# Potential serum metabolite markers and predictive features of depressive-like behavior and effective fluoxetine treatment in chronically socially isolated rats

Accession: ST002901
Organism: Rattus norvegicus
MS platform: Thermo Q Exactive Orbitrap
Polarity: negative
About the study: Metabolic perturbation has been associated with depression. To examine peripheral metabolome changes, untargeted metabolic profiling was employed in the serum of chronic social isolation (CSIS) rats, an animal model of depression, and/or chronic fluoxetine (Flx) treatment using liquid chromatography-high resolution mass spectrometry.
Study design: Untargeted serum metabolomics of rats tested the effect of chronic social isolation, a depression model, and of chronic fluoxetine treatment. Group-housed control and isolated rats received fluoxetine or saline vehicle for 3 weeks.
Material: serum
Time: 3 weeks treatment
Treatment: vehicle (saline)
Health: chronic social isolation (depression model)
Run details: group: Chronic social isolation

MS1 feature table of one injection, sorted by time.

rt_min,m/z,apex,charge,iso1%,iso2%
17.05,71.0139,1.2e5,-,-,-
17.05,251.0773,4.5e4,1,12,-
17.05,211.9140,3.8e4,-,-,-
17.05,267.0722,1.4e4,-,-,-
17.05,162.0206,9.6e3,-,-,-
17.05,153.0316,8.9e3,-,-,-
17.05,87.0207,8.2e3,-,-,-
17.11,118.9054,1.5e5,-,-,-
17.11,197.9638,1.7e4,-,-,-
17.11,233.9304,1.0e4,-,-,-
17.11,245.9474,9.0e3,-,-,-
17.16,61.9883,4.4e5,-,-,-
17.16,89.0026,8.2e4,-,-,-
17.16,324.0922,2.9e4,1,23,-
17.16,307.1023,2.9e4,-,-,-
17.16,102.0207,1.9e4,-,-,-
17.22,187.0427,1.0e5,1,6,-
17.22,186.0463,2.7e4,-,-,-
17.22,187.0087,1.7e4,-,-,-
17.22,176.0573,7.7e3,-,-,-
17.22,237.0620,7.0e3,-,-,-
17.27,131.0838,4.5e5,-,-,-
17.27,157.0128,2.9e5,1,5,-
17.27,277.0127,1.5e5,-,-,-
17.27,129.0207,3.3e4,-,-,-
17.27,224.9997,3.0e4,-,-,-
17.27,229.9527,2.8e4,-,-,-
17.27,321.0388,1.4e4,-,-,-
17.27,214.0338,8.4e3,-,-,-
17.27,154.9973,8.3e3,-,-,-
17.27,156.0063,7.5e3,-,-,-
17.33,233.1508,1.5e5,-,-,-
17.33,89.0158,5.3e4,-,-,-
17.33,89.0337,3.9e4,-,-,-
17.33,185.0130,3.6e4,-,-,-
17.33,173.1304,2.3e4,-,-,-
17.33,171.9873,1.4e4,-,-,-
17.33,199.0231,1.4e4,-,-,-
17.33,98.9078,1.2e4,-,-,-
17.33,186.9237,9.7e3,-,-,-
17.33,240.9470,8.6e3,-,-,-
17.33,161.0274,7.5e3,-,-,-
17.38,174.0028,3.6e5,1,4,-
17.38,132.8691,2.8e5,-,-,-
17.38,146.9842,5.8e4,-,-,-
17.38,116.0730,2.3e4,-,-,-
17.38,238.9498,1.5e4,-,-,-
17.38,580.2786,1.5e4,-,-,-
17.38,262.9895,1.4e4,-,-,-
17.38,160.0415,7.8e3,-,-,-
17.38,186.9346,7.2e3,-,-,-
17.43,146.9398,3.5e5,-,-,-
17.43,265.1478,9.1e3,-,-,-
17.43,118.0173,7.1e3,-,-,-
17.49,75.0090,3.4e5,-,-,-
17.49,129.0401,9.6e3,-,-,-
17.49,127.0045,7.5e3,-,-,-
17.54,129.0570,4.2e5,-,-,-
17.54,126.9372,3.9e5,-,-,-
17.54,101.0254,3.3e5,-,-,-
17.54,116.9085,2.3e5,-,-,-
17.54,118.9054,2.2e5,-,-,-
17.54,129.9375,1.2e4,-,-,-
17.54,94.0055,1.2e4,-,-,-
17.54,165.9069,9.4e3,-,-,-
17.54,161.8435,7.2e3,-,-,-
17.65,89.0477,6.9e4,-,-,-
17.71,112.9911,1.5e4,-,-,-
17.71,148.9713,8.7e3,-,-,-
17.71,164.0477,7.4e3,-,-,-
17.76,134.8662,2.7e5,-,-,-
17.76,161.0942,6.6e4,-,-,-
17.76,242.0521,2.5e4,-,-,-
17.76,217.0302,1.3e4,-,-,-
17.76,182.8973,1.0e4,-,-,-
17.76,186.9547,7.1e3,-,-,-
17.87,215.0334,2.6e4,-,-,-
17.87,112.0167,1.1e4,-,-,-
17.87,161.0274,8.2e3,-,-,-
17.87,118.0061,7.9e3,-,-,-
17.93,146.9398,2.9e5,-,-,-
17.93,293.1355,2.6e4,-,-,-
17.93,77.0153,1.1e4,-,-,-
17.93,177.0129,8.4e3,-,-,-
18.04,88.0412,1.3e4,-,-,-
18.04,77.0156,9.1e3,-,-,-
18.04,130.9588,8.4e3,-,-,-
18.04,172.9866,7.5e3,-,-,-
18.09,89.0031,7.0e4,-,-,-
18.09,89.0159,6.1e4,-,-,-
18.09,89.0339,5.1e4,-,-,-
18.15,126.9372,3.6e5,-,-,-
18.15,187.1096,4.7e4,-,-,-
18.15,375.1386,4.4e4,-,-,-
18.15,315.1654,3.2e4,-,-,-
18.15,230.1260,1.8e4,-,-,-
18.15,326.9032,1.6e4,-,-,-
18.15,101.9826,1.2e4,-,-,-
18.21,75.0090,3.6e5,-,-,-
18.21,91.0293,2.6e5,-,-,-
18.21,129.0319,1.3e4,-,-,-
18.21,224.0417,8.9e3,-,-,-
18.21,118.0173,7.6e3,-,-,-
18.26,132.8691,4.6e5,-,-,-
18.26,128.9343,2.7e5,-,-,-
18.26,118.9054,2.3e5,-,-,-
18.26,160.8430,2.2e5,-,-,-
18.26,155.8753,1.7e5,-,-,-
18.26,136.8643,1.5e5,-,-,-
18.26,131.0725,1.4e5,-,-,-
18.26,157.8731,8.6e4,-,-,-
18.26,138.8613,2.3e4,-,-,-
18.26,148.9810,2.0e4,-,-,-
18.26,103.9532,8.8e3,-,-,-
18.32,89.0474,7.9e4,-,-,-
18.37,129.9769,5.1e4,-,-,-
18.37,96.9704,4.2e4,-,-,-
18.37,112.9828,1.2e4,-,-,-
18.37,166.0519,8.6e3,-,-,-
18.37,306.9192,8.4e3,-,-,-
18.37,88.9580,7.0e3,-,-,-
18.43,292.9866,2.0e4,-,-,-
18.43,147.9642,9.6e3,-,-,-
18.43,272.0890,7.5e3,-,-,-
18.43,218.9638,7.3e3,-,-,-
18.48,124.0416,2.0e4,-,-,-
18.48,324.9239,1.9e4,-,-,-
18.48,77.0156,9.6e3,-,-,-
18.48,86.0253,9.5e3,-,-,-
18.48,154.9972,7.8e3,-,-,-
18.53,89.0471,7.2e4,-,-,-
18.59,116.9085,2.1e5,-,-,-
18.59,114.9912,1.7e4,-,-,-
18.59,165.0566,1.5e4,-,-,-
18.59,139.0161,7.7e3,-,-,-
18.59,72.0173,7.4e3,-,-,-
18.64,160.8430,2.4e5,-,-,-
18.64,89.0028,8.2e4,-,-,-
18.64,248.9606,3.9e4,-,-,-
18.64,146.9623,2.7e4,-,-,-
18.64,316.9477,2.3e4,-,-,-
18.64,269.0254,1.4e4,-,-,-
18.64,233.1549,1.3e4,-,-,-
18.64,95.0257,1.2e4,-,-,-
18.64,346.9680,1.1e4,-,-,-
18.64,278.9807,8.1e3,-,-,-
18.64,470.8545,7.7e3,-,-,-
18.64,164.0363,7.6e3,-,-,-
18.70,360.9740,1.0e4,-,-,-
18.70,394.8906,8.6e3,-,-,-
18.70,392.9110,8.1e3,-,-,-
18.75,405.0001,7.9e3,-,-,-
18.75,114.0257,7.1e3,-,-,-
18.81,101.0254,2.6e5,-,-,-
18.81,129.0206,2.9e4,-,-,-
18.81,115.0162,2.2e4,-,-,-
18.81,300.9627,1.5e4,-,-,-
18.81,302.9418,1.1e4,-,-,-
18.81,122.0342,1.1e4,-,-,-
18.86,91.0293,2.6e5,-,-,-
18.86,89.0342,4.2e4,-,-,-
18.92,98.9079,8.9e3,-,-,-
18.92,176.8441,8.7e3,-,-,-
18.97,145.0518,4.7e4,-,-,-
18.97,78.9595,9.0e3,-,-,-
18.97,94.9815,7.1e3,-,-,-
19.03,89.0474,7.2e4,-,-,-
19.03,121.0056,7.3e3,-,-,-
19.08,89.0345,6.6e4,-,-,-
19.14,84.9436,1.4e4,-,-,-
19.19,75.0090,3.6e5,-,-,-
19.19,89.0164,3.9e4,-,-,-
19.19,89.0038,3.2e4,-,-,-
19.19,94.9257,2.5e4,-,-,-
19.19,146.0259,7.1e3,-,-,-
19.25,94.0053,8.7e3,-,-,-
19.25,68.9958,7.6e3,-,-,-
19.30,160.8430,2.5e5,-,-,-
19.30,89.0148,6.1e4,-,-,-
19.30,282.9577,9.0e3,-,-,-
19.41,71.0139,1.2e5,-,-,-
19.41,73.0296,2.3e4,-,-,-
19.41,77.0156,1.2e4,-,-,-
19.41,163.0411,9.8e3,-,-,-
19.41,162.0782,7.0e3,-,-,-
19.47,126.9372,4.7e5,1,3,62
19.47,118.9054,2.4e5,-,-,-
19.47,120.9025,7.9e4,-,-,-
19.47,89.0343,4.2e4,-,-,-
19.47,160.8979,3.6e4,-,-,-
19.47,91.0072,1.5e4,-,-,-
19.47,88.0412,9.9e3,-,-,-
19.52,129.0570,4.4e5,-,-,-
19.52,75.0090,3.6e5,-,-,-
19.52,160.8430,3.2e5,-,-,-
19.52,137.0255,9.2e4,-,-,-
19.52,337.0126,1.6e4,-,-,-
19.52,368.9499,1.1e4,-,-,-
19.52,78.9191,9.6e3,-,-,-
19.52,207.9317,9.2e3,-,-,-
19.52,141.0569,8.3e3,-,-,-
19.52,247.8717,7.9e3,-,-,-
19.52,166.0518,7.6e3,-,-,-
19.58,145.0518,4.4e4,-,-,-
19.58,129.0207,3.2e4,-,-,-
19.58,152.0363,1.1e4,-,-,-
19.58,238.9320,8.9e3,-,-,-
19.58,125.0369,8.3e3,-,-,-
19.58,130.9588,8.1e3,-,-,-
19.58,132.0315,7.5e3,-,-,-
19.63,109.0307,7.2e3,-,-,-
19.74,245.8745,9.2e3,-,-,-
19.74,190.9503,8.4e3,-,-,-
19.80,101.0254,4.1e5,-,-,-
19.80,89.0476,7.7e4,-,-,-
19.80,123.0101,9.3e3,-,-,-
19.85,89.0020,6.2e4,-,-,-
19.85,153.0316,8.5e3,-,-,-
19.91,129.0570,4.3e5,-,-,-
19.91,121.0308,1.0e5,-,-,-
19.91,330.9959,2.5e4,-,-,-
19.91,159.1036,1.4e4,-,-,-
19.91,236.1057,9.2e3,-,-,-
19.96,91.0293,2.4e5,-,-,-
19.96,128.0462,2.0e4,-,-,-
19.96,221.1550,9.0e3,-,-,-
19.96,118.0061,7.4e3,-,-,-
19.96,186.9236,7.4e3,-,-,-
20.02,132.8691,3.9e5,-,-,-
20.02,352.8531,2.2e4,-,-,-
20.02,130.8764,1.6e4,-,-,-
20.02,318.9070,1.6e4,-,-,-
20.02,193.8777,1.4e4,-,-,-
20.02,141.9137,1.1e4,-,-,-
20.02,434.8719,8.5e3,-,-,-
20.02,116.0447,7.6e3,-,-,-
20.08,118.9675,1.2e5,-,-,-
20.08,304.9140,9.8e4,1,7,-
20.08,320.8862,5.5e4,-,-,-
20.08,174.9648,3.5e4,-,-,-
20.08,197.8904,3.1e4,-,-,-
20.08,93.0086,3.0e4,-,-,-
20.08,191.9470,2.8e4,-,-,-
20.08,150.9551,1.2e4,-,-,-
20.08,224.9263,8.6e3,-,-,-
20.08,174.9692,8.2e3,-,-,-
20.08,172.9775,7.6e3,-,-,-
20.08,87.0207,7.1e3,-,-,-
20.13,146.9624,4.7e5,1,2,-
20.13,178.9499,9.8e4,-,-,-
20.13,242.9436,7.1e4,-,-,-
20.13,263.0085,4.0e4,-,-,-
20.13,130.9667,2.3e4,-,-,-
20.13,416.9277,1.7e4,-,-,-
20.13,166.9252,1.3e4,-,-,-
20.13,182.9467,1.1e4,-,-,-
20.13,478.8992,7.2e3,-,-,-
20.13,318.9295,7.1e3,-,-,-
20.19,218.9827,2.8e5,1,7,-
20.19,86.0002,1.2e5,-,-,-
20.19,73.9707,9.7e4,-,-,-
20.19,188.9725,8.7e4,-,-,-
20.19,89.0340,5.1e4,-,-,-
20.19,164.9282,4.1e4,-,-,-
20.19,348.9402,3.3e4,-,-,-
20.19,174.9491,3.2e4,-,-,-
20.19,197.0229,2.5e4,-,-,-
20.19,115.0221,2.4e4,-,-,-
20.19,392.9664,1.6e4,-,-,-
20.19,208.9541,1.5e4,-,-,-
20.19,384.9351,1.2e4,-,-,-
20.19,310.9310,1.2e4,-,-,-
20.19,460.9537,9.3e3,-,-,-
20.19,177.9531,9.2e3,-,-,-
20.19,484.9149,9.0e3,-,-,-
20.19,124.8869,8.7e3,-,-,-
20.19,332.9788,7.8e3,-,-,-
20.19,118.0173,7.6e3,-,-,-
20.24,71.0139,1.2e5,-,-,-
20.24,89.0465,4.8e4,-,-,-
20.24,89.0165,4.2e4,-,-,-
20.24,286.9696,4.0e4,-,-,-
20.24,130.0521,3.1e4,-,-,-
20.24,174.9633,2.4e4,-,-,-
20.24,354.9570,2.1e4,-,-,-
20.24,136.0415,1.8e4,-,-,-
20.24,121.0723,1.1e4,-,-,-
20.24,100.9545,9.2e3,-,-,-
20.24,152.0364,9.0e3,-,-,-
20.24,153.9011,8.7e3,-,-,-
20.24,440.8888,7.9e3,-,-,-
20.24,94.0396,7.8e3,-,-,-
20.30,235.9727,1.1e4,-,-,-
20.30,386.8944,9.2e3,-,-,-
20.30,304.0254,9.2e3,-,-,-
20.30,388.8741,8.8e3,-,-,-
20.30,161.0274,8.5e3,-,-,-
20.30,139.0161,7.4e3,-,-,-
20.30,216.9670,7.0e3,-,-,-
20.35,75.0090,3.3e5,-,-,-
20.35,94.9815,1.0e4,-,-,-
20.35,142.9543,7.8e3,-,-,-
20.35,276.9409,7.1e3,-,-,-
20.41,120.9025,6.0e4,-,-,-
20.41,89.0423,1.5e4,-,-,-
20.41,148.0449,9.7e3,-,-,-
20.41,210.9512,7.2e3,-,-,-
20.41,268.9520,7.1e3,-,-,-
20.52,398.9833,1.5e4,-,-,-
20.52,127.0413,1.4e4,-,-,-
20.52,123.0294,1.2e4,-,-,-
20.57,101.0254,3.3e5,-,-,-
20.57,89.0159,5.5e4,-,-,-
20.57,89.0346,3.9e4,-,-,-
20.57,126.0209,2.5e4,-,-,-
20.57,77.0155,1.2e4,-,-,-
20.57,224.0417,9.8e3,-,-,-
20.57,173.1191,8.8e3,-,-,-
20.57,430.9201,7.1e3,-,-,-
20.63,127.0041,9.2e3,-,-,-
20.63,202.0422,8.0e3,-,-,-
20.63,180.9246,7.2e3,-,-,-
20.63,229.9374,7.1e3,-,-,-
20.68,112.0054,1.1e4,-,-,-
20.74,91.0293,2.7e5,-,-,-
20.74,272.0888,8.8e3,-,-,-
20.74,185.0827,8.6e3,-,-,-
20.74,177.0129,8.1e3,-,-,-
20.74,186.9152,7.9e3,-,-,-
20.79,89.0025,8.3e4,-,-,-
20.79,94.9728,2.3e4,-,-,-
20.79,103.9531,1.1e4,-,-,-
20.79,129.0400,7.6e3,-,-,-
20.79,101.9820,7.0e3,-,-,-
20.85,170.8341,3.0e4,-,-,-
20.85,168.8372,2.8e4,-,-,-
20.85,172.8310,1.7e4,-,-,-
20.85,89.0425,1.5e4,-,-,-
20.96,129.0570,4.5e5,-,-,-
20.96,132.8691,4.2e5,-,-,-
20.96,75.0090,3.7e5,-,-,-
20.96,127.0162,3.8e4,-,-,-
20.96,206.9732,2.0e4,-,-,-
20.96,292.9865,1.3e4,-,-,-
20.96,112.0417,1.3e4,-,-,-
20.96,242.0520,9.8e3,-,-,-
20.96,368.9499,8.9e3,-,-,-
20.96,170.9452,8.6e3,-,-,-
20.96,192.0674,7.1e3,-,-,-
21.01,116.9085,2.0e5,-,-,-
21.01,115.0414,1.1e5,-,-,-
21.01,157.0516,1.3e4,-,-,-
21.01,128.0543,1.1e4,-,-,-
21.01,80.9172,1.1e4,-,-,-
21.01,158.0162,1.0e4,-,-,-
21.07,89.0482,6.4e4,-,-,-
21.07,324.9239,1.7e4,-,-,-
21.07,68.0142,7.7e3,-,-,-
21.07,360.9738,6.9e3,-,-,-
21.12,71.0139,9.5e4,-,-,-
21.12,145.0518,4.9e4,-,-,-
21.12,104.9550,2.2e4,-,-,-
21.12,112.9911,1.3e4,-,-,-
21.12,94.0053,9.0e3,-,-,-
21.12,139.0048,8.3e3,-,-,-
21.12,136.0527,7.0e3,-,-,-
21.17,126.9373,3.7e5,-,-,-
21.17,77.0156,9.9e3,-,-,-
21.17,199.0271,8.4e3,-,-,-
21.17,268.9522,8.0e3,-,-,-
21.23,89.0166,4.7e4,-,-,-
21.23,171.0672,1.0e4,-,-,-
21.23,319.2277,8.7e3,-,-,-
21.28,172.9587,1.2e4,-,-,-
21.28,238.9319,8.8e3,-,-,-
21.34,262.9895,7.4e3,-,-,-
21.34,191.1086,6.9e3,-,-,-
21.40,89.0313,4.5e4,-,-,-
21.40,224.9997,2.3e4,-,-,-
21.40,243.9680,1.4e4,-,-,-
21.40,89.0373,1.4e4,-,-,-
21.40,164.0363,9.4e3,-,-,-
21.40,299.9190,9.1e3,-,-,-
21.40,123.0100,7.2e3,-,-,-
21.45,89.0127,1.5e4,-,-,-
21.45,148.9712,8.2e3,-,-,-
21.51,116.9084,2.2e5,-,-,-
21.51,118.9054,2.1e5,-,-,-
21.51,178.8161,1.1e4,-,-,-
21.56,160.8430,4.1e5,-,-,-
21.56,120.9025,7.2e4,-,-,-
21.56,221.0127,1.9e4,-,-,-
21.56,188.0572,1.5e4,-,-,-
21.56,77.0155,1.1e4,-,-,-
21.56,126.9063,9.5e3,-,-,-
21.56,180.9246,8.6e3,-,-,-
21.62,89.0283,2.2e5,-,-,-
21.62,337.0128,1.1e4,-,-,-
21.62,129.9609,8.5e3,-,-,-
21.62,160.8396,7.4e3,-,-,-
